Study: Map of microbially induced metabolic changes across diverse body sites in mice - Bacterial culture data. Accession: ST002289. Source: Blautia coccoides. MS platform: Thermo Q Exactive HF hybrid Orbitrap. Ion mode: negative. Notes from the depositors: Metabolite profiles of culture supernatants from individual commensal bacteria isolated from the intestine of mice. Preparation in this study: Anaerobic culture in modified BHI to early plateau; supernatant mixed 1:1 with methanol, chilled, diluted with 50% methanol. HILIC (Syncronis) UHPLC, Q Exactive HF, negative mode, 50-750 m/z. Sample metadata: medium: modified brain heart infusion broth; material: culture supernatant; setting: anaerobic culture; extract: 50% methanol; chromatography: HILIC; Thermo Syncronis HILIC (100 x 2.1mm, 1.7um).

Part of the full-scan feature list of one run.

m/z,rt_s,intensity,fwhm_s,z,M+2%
175.957,242,1.2e4,7,-,-
136.862,242,1.1e4,7,-,-
196.810,242,1.0e4,12,-,-
228.798,242,1.0e4,7,-,-
245.946,242,1.0e4,10,-,-
155.046,243,6.7e4,6,-,-
312.191,243,5.2e4,8,-,-
244.967,243,5.0e4,10,1,-
127.051,243,3.9e4,6,-,-
257.113,243,3.8e4,6,-,-
134.864,243,3.3e4,8,-,-
219.076,243,2.7e4,7,-,-
387.164,243,2.6e4,5,1,-
241.972,243,2.3e4,8,-,-
310.095,243,1.8e4,7,-,-
285.063,243,1.7e4,6,-,-
320.124,243,1.6e4,7,-,-
241.043,243,1.5e4,6,-,-
257.818,243,1.5e4,11,-,-
352.150,243,1.5e4,12,-,-
339.118,243,1.5e4,7,-,-
250.090,243,1.3e4,7,-,-
139.051,243,1.2e4,7,-,-
198.807,243,1.1e4,18,-,-
334.103,243,1.0e4,7,-,-
249.807,244,6.3e4,15,-,-
183.040,244,3.2e4,7,-,-
292.093,244,1.6e4,4,-,-
275.064,244,1.4e4,4,-,-
314.171,244,1.0e4,6,-,-
314.134,244,1.3e4,7,-,-
172.985,245,1.0e4,53,-,-
222.810,246,6.6e4,4,-,-
107.025,246,2.9e4,10,-,-
266.826,246,2.2e4,3,-,-
121.051,246,2.1e4,4,-,-
215.066,246,1.1e4,9,-,-
380.712,247,1.1e4,11,-,-
201.087,247,3.0e4,15,-,-
212.055,247,1.4e4,7,-,-
188.056,247,1.4e4,8,-,-
439.218,247,1.3e4,11,-,-
309.069,247,1.3e4,7,-,-
222.810,248,7.1e4,4,-,-
212.038,248,7.1e4,5,-,-
182.990,248,6.7e4,6,-,-
295.066,248,2.7e4,9,-,-
168.066,248,2.6e4,8,-,-
227.016,248,2.4e4,6,-,-
198.022,248,2.2e4,6,-,-
226.829,248,2.2e4,23,-,-
309.173,248,1.5e4,8,-,-
287.745,248,1.5e4,15,-,-
289.742,248,1.4e4,15,-,-
260.933,248,1.4e4,7,-,-
390.178,248,1.3e4,11,-,-
205.034,248,1.2e4,7,-,-
236.894,248,1.1e4,17,-,-
222.076,249,7.2e4,5,1,-
136.985,249,2.5e4,7,-,-
214.928,249,1.2e4,7,-,-
172.961,249,1.1e4,6,-,-
333.758,249,1.0e4,6,-,-
242.854,249,2.4e4,14,-,-
144.959,249,2.0e4,50,-,-
293.048,249,1.2e4,4,-,-
200.019,249,1.1e4,8,-,-
197.092,250,3.9e4,4,-,-
299.113,250,3.8e4,7,-,-
293.178,250,2.3e4,7,-,-
82.954,250,1.9e4,9,-,-
345.119,250,1.2e4,8,-,-
127.003,250,1.1e4,8,-,-
213.087,251,3.7e4,6,-,-
114.934,251,3.3e4,120,-,-
179.879,251,1.2e4,14,-,-
222.810,252,5.4e4,3,-,-
265.147,252,4.6e4,7,1,-
208.851,252,1.5e4,7,-,-
265.828,252,1.1e4,8,-,-
284.980,252,1.1e4,8,-,-
191.049,253,9.2e4,5,-,-
148.043,253,7.8e4,5,-,-
158.900,253,7.6e4,13,-,-
314.113,253,4.3e4,6,1,-
206.048,253,4.0e4,6,-,-
328.186,253,3.8e4,6,1,-
412.171,253,3.1e4,7,1,-
253.043,253,2.9e4,8,-,-
141.066,253,2.5e4,6,-,-
89.008,253,2.5e4,17,-,-
230.085,253,1.9e4,6,-,-
142.913,253,1.6e4,12,-,-
279.058,253,1.2e4,8,-,-
138.055,253,1.1e4,8,-,-
198.076,253,1.1e4,9,-,-
180.876,254,7.7e4,15,1,42
155.906,254,3.0e4,14,-,-
274.857,254,2.9e4,7,-,-
313.868,254,2.6e4,9,-,-
186.903,254,2.4e4,14,-,-
200.880,254,2.3e4,9,-,-
291.097,254,2.0e4,5,-,-
201.051,254,1.8e4,8,-,-
97.968,254,1.5e4,8,-,-
365.118,254,1.5e4,9,-,-
258.923,254,1.4e4,15,-,-
218.854,254,1.4e4,12,-,-
159.915,254,1.3e4,11,-,-
197.886,254,1.2e4,9,-,-
411.223,254,1.2e4,8,-,-
259.901,254,1.2e4,9,-,-
245.815,254,1.1e4,12,-,-
206.854,254,8.8e4,7,-,-
151.060,254,6.5e4,9,-,-
229.860,254,5.8e4,6,-,-
388.186,254,5.7e4,7,1,-
262.833,254,4.1e4,7,-,-
203.905,254,4.1e4,9,-,-
197.066,254,3.8e4,9,-,-
213.123,254,3.2e4,11,-,-
285.839,254,3.1e4,6,-,-
268.821,254,3.1e4,8,-,-
239.827,254,2.6e4,11,-,-
301.103,254,2.1e4,7,-,-
208.851,254,2.1e4,4,-,-
343.081,254,2.0e4,9,-,-
121.913,254,2.0e4,11,-,-
183.885,254,1.8e4,9,-,-
271.901,254,1.5e4,9,-,-
169.989,254,1.5e4,8,-,-
288.835,254,1.5e4,8,-,-
251.851,254,1.4e4,13,-,-
201.926,254,1.3e4,12,-,-
238.020,254,1.2e4,5,-,-
287.087,255,5.9e4,7,1,-
183.847,255,5.2e4,12,-,-
341.190,255,4.2e4,10,-,-
245.817,255,3.8e4,11,-,-
185.844,255,3.0e4,13,-,-
214.934,255,2.5e4,15,-,-
399.169,255,1.9e4,4,-,-
265.829,255,1.0e4,7,-,-
88.040,256,7.4e4,6,-,-
208.061,256,3.8e4,8,-,-
131.046,256,3.0e4,7,-,-
216.821,256,1.7e4,16,-,-
301.833,256,1.1e4,13,-,-
290.862,257,3.7e4,13,-,-
165.076,257,1.2e4,9,-,-
171.052,258,7.6e4,6,-,-
222.810,258,7.5e4,7,-,-
128.046,258,3.5e4,6,-,-
168.989,258,3.3e4,4,-,-
111.020,258,3.0e4,8,-,-
212.978,258,2.8e4,4,-,-
278.827,258,1.6e4,17,-,-
183.029,258,1.5e4,5,-,-
229.915,258,1.2e4,60,-,-
95.050,258,1.1e4,6,-,-
221.902,258,1.0e4,68,-,-
280.824,258,1.0e4,17,-,-
217.057,258,1.0e4,5,-,-
198.087,259,6.8e4,7,1,-
176.874,259,4.4e4,25,-,-
267.856,259,3.9e4,12,-,-
269.853,259,2.4e4,10,-,-
202.071,259,2.1e4,7,-,-
178.920,259,1.5e4,42,-,-
117.928,260,7.2e4,119,-,-
214.071,260,4.0e4,6,-,-
225.914,260,2.8e4,12,-,-
376.163,260,2.1e4,10,-,-
425.202,260,2.0e4,9,-,-
245.077,260,1.6e4,7,-,-
283.129,260,1.6e4,7,-,-
356.120,260,1.6e4,8,-,-
299.918,260,1.1e4,82,-,-
170.045,260,3.3e4,29,-,-
135.894,260,3.1e4,6,-,-
374.129,260,1.6e4,47,-,-
205.022,261,7.4e4,5,1,-
227.066,261,2.7e4,6,-,-
134.047,261,2.4e4,8,-,-
302.065,261,2.2e4,7,-,-
178.871,261,1.2e4,26,-,-
139.003,261,1.1e4,6,-,-
244.967,262,5.9e4,35,-,-
222.051,262,3.6e4,6,-,-
244.970,262,3.1e4,16,-,-
259.129,262,2.6e4,8,-,-
241.972,262,2.4e4,27,-,-
138.032,262,2.2e4,6,-,-
351.104,262,1.9e4,7,-,-
237.039,262,1.8e4,5,-,-
282.965,262,1.7e4,6,-,-
183.040,262,1.6e4,5,-,-
367.124,262,1.4e4,4,-,-
333.998,262,1.3e4,8,-,-
236.960,262,1.3e4,5,-,-
284.113,262,1.2e4,6,-,-
132.900,262,1.2e4,7,-,-
277.072,262,1.1e4,9,-,-
266.088,262,1.1e4,7,-,-
314.098,262,7.0e4,7,1,-
425.239,262,6.4e4,8,1,-
459.171,262,3.0e4,5,-,-
336.080,262,3.0e4,6,-,-
329.006,262,2.7e4,7,-,-
265.058,262,1.9e4,6,-,-
173.962,262,1.8e4,24,-,-
341.095,262,1.6e4,6,-,-
287.040,262,1.4e4,7,-,-
251.064,262,1.0e4,7,-,-
297.069,263,7.1e4,6,1,-
146.045,263,5.4e4,10,-,-
283.067,263,4.9e4,6,1,-
372.158,263,2.4e4,5,-,-
409.145,263,1.4e4,6,-,-
200.055,263,1.3e4,7,-,-
230.079,263,1.1e4,7,-,-
160.061,264,7.3e4,8,-,-
298.128,264,5.5e4,4,1,-
430.028,264,1.2e4,36,-,-
262.038,265,7.4e4,6,1,-
212.978,265,2.0e4,7,-,-
374.170,265,2.0e4,5,-,-
422.122,265,1.3e4,4,-,-
243.061,266,7.9e4,7,1,-
316.897,266,6.3e4,6,-,-
260.020,266,5.3e4,5,-,-
158.045,266,4.2e4,7,-,-
291.957,266,4.1e4,5,-,-
318.894,266,3.7e4,6,-,-
168.989,266,2.7e4,7,-,-
226.082,266,2.4e4,7,-,-
219.043,266,2.2e4,7,1,-
354.871,266,2.2e4,6,-,-
89.009,266,2.2e4,23,-,-
162.982,266,2.0e4,12,-,-
352.873,266,1.8e4,6,-,-
299.030,266,1.8e4,5,-,-
159.869,266,1.8e4,16,-,-
385.073,266,1.5e4,3,-,-
182.874,266,1.4e4,10,-,-
277.049,266,1.2e4,6,-,-
214.015,266,1.0e4,4,-,-
249.991,266,1.0e4,4,-,-
190.071,267,1.7e4,7,-,-
346.976,267,1.5e4,5,-,-
519.211,267,1.3e4,4,-,-
426.095,267,1.3e4,5,-,-
203.018,267,1.0e4,6,-,-
362.147,268,5.1e4,5,1,35
89.040,268,2.2e4,13,-,-
157.872,268,7.8e4,15,-,-
157.871,268,4.7e4,16,-,-
411.187,268,4.6e4,5,1,-
249.807,268,4.5e4,6,-,-
389.166,268,2.0e4,4,-,-
434.158,268,1.9e4,4,-,-
249.060,268,1.7e4,6,-,-
295.066,268,1.6e4,7,-,-
568.296,268,1.5e4,3,-,-
238.128,268,1.5e4,14,-,-
249.054,268,1.4e4,5,-,-
394.158,268,1.4e4,5,-,-
115.020,269,2.2e4,23,-,-
483.244,269,2.0e4,4,-,-
327.138,269,1.2e4,4,-,-
199.108,270,3.3e4,8,-,-
361.114,270,1.4e4,7,-,-
144.030,271,6.9e4,6,-,-
322.103,271,3.1e4,7,-,-
149.027,271,2.3e4,61,-,-
229.938,271,1.3e4,26,-,-
312.074,271,1.2e4,6,-,-
227.016,271,1.2e4,7,-,-
331.092,271,1.1e4,5,-,-
144.943,271,1.6e4,43,-,-
136.909,271,1.2e4,38,-,-
113.988,271,1.1e4,40,-,-
128.959,272,6.7e4,49,-,-
102.948,272,5.4e4,43,-,-
284.957,272,1.2e4,23,-,-
250.071,272,1.1e4,5,-,-
115.040,272,1.0e4,9,-,-
185.949,273,5.9e4,34,1,-
244.849,273,5.0e4,12,-,-
222.810,273,4.6e4,13,-,-
246.846,273,4.1e4,14,-,-
102.956,273,3.4e4,42,-,-
180.899,273,1.9e4,42,-,-
89.040,273,1.8e4,5,-,-
275.069,273,1.6e4,9,-,-
258.915,273,1.5e4,25,-,-
248.843,273,1.2e4,12,-,-
398.090,273,1.2e4,26,-,-
189.931,273,1.1e4,23,-,-
196.978,273,1.1e4,20,-,-
157.036,274,4.0e4,4,-,-
339.198,274,3.4e4,13,1,-
162.838,274,2.5e4,59,-,-
188.932,274,1.8e4,42,-,-
443.190,274,1.3e4,10,-,-
238.952,274,1.1e4,23,-,-
141.959,274,1.1e4,31,-,-
416.166,274,1.1e4,4,-,-
143.046,275,2.1e4,7,-,-
325.183,276,6.9e4,12,1,-
113.035,276,6.2e4,7,-,-
202.035,276,5.3e4,5,-,-
202.996,276,1.1e4,4,-,-
201.957,277,9.2e4,23,-,-
341.043,277,7.3e4,4,1,10
348.116,277,6.6e4,4,1,-
403.956,277,4.4e4,4,-,-
401.959,277,4.2e4,4,-,-
242.115,277,4.1e4,4,-,-
387.048,277,4.0e4,4,-,-
195.811,277,3.8e4,14,-,-
197.129,277,3.4e4,4,-,-
505.226,277,3.0e4,4,-,-
299.077,277,2.8e4,5,-,-
134.865,277,2.8e4,20,-,-
325.079,277,2.8e4,4,-,-
526.224,277,2.5e4,4,-,-
261.087,277,2.4e4,4,-,-
353.131,277,2.4e4,4,-,-
396.061,277,2.3e4,4,-,-
145.931,277,2.2e4,22,-,-
146.923,277,2.2e4,21,-,-
263.100,277,1.8e4,4,-,-
421.181,277,1.8e4,4,-,-
369.030,277,1.6e4,5,-,-
300.101,277,1.3e4,4,-,-
405.953,277,1.1e4,3,-,-
336.040,277,1.1e4,4,-,-
140.985,277,1.0e4,29,-,-
328.186,277,9.2e4,5,1,-
326.095,277,5.9e4,4,1,-
100.926,277,5.4e4,23,-,-
151.060,277,5.0e4,10,-,-
255.821,277,3.3e4,9,-,-
257.818,277,3.1e4,10,-,-
331.150,277,2.6e4,4,-,-
157.967,277,1.6e4,33,-,-
213.888,277,1.5e4,15,-,-
101.924,277,1.2e4,23,-,-
201.801,278,7.9e4,11,-,-
128.046,278,6.7e4,3,-,-
311.167,278,5.1e4,12,1,-
193.815,278,3.5e4,16,-,-
129.975,278,2.2e4,7,-,-
207.918,278,1.9e4,8,-,-
174.001,278,1.6e4,9,-,-
413.177,278,1.3e4,4,-,-
191.928,278,1.1e4,30,-,-
111.019,279,8.9e4,5,-,-
128.062,279,8.1e4,2,-,-
392.142,279,3.8e4,3,-,-
208.855,279,1.8e4,6,-,-
207.028,279,1.3e4,3,-,-
256.068,279,1.1e4,3,-,-
187.041,280,6.1e4,5,-,-
155.951,280,3.2e4,18,-,-
262.038,280,2.9e4,6,-,-
285.144,280,2.2e4,6,-,-
85.029,280,2.2e4,8,-,-
186.045,280,2.1e4,4,-,-
343.124,280,1.7e4,7,-,-
234.047,280,1.6e4,3,-,-
277.139,280,1.4e4,14,-,-
173.025,280,1.2e4,3,-,-
245.971,280,1.2e4,3,-,-
289.878,280,1.0e4,12,-,-
292.870,281,6.5e4,19,-,-
164.011,281,5.6e4,11,-,-
245.059,281,4.9e4,4,-,-
388.186,281,4.7e4,3,-,-
242.012,281,4.6e4,5,-,-
252.087,281,3.4e4,4,-,-
501.200,281,3.1e4,9,-,-
153.868,281,2.5e4,33,-,-
175.024,281,1.8e4,7,-,-
185.092,281,1.7e4,5,-,-
215.103,281,1.6e4,6,-,-
245.965,281,1.6e4,17,-,-
281.063,281,1.5e4,9,-,-
517.228,281,1.4e4,2,-,-
290.113,281,1.2e4,4,-,-
302.789,281,1.2e4,2,-,-
308.054,281,1.1e4,3,-,-
128.045,281,5.7e4,4,-,-
300.791,281,3.7e4,4,-,-
246.933,281,3.5e4,11,-,-
118.926,281,1.8e4,99,-,-
294.129,281,1.7e4,9,-,-
59.996,281,1.6e4,3,-,-
286.880,281,1.4e4,19,-,-
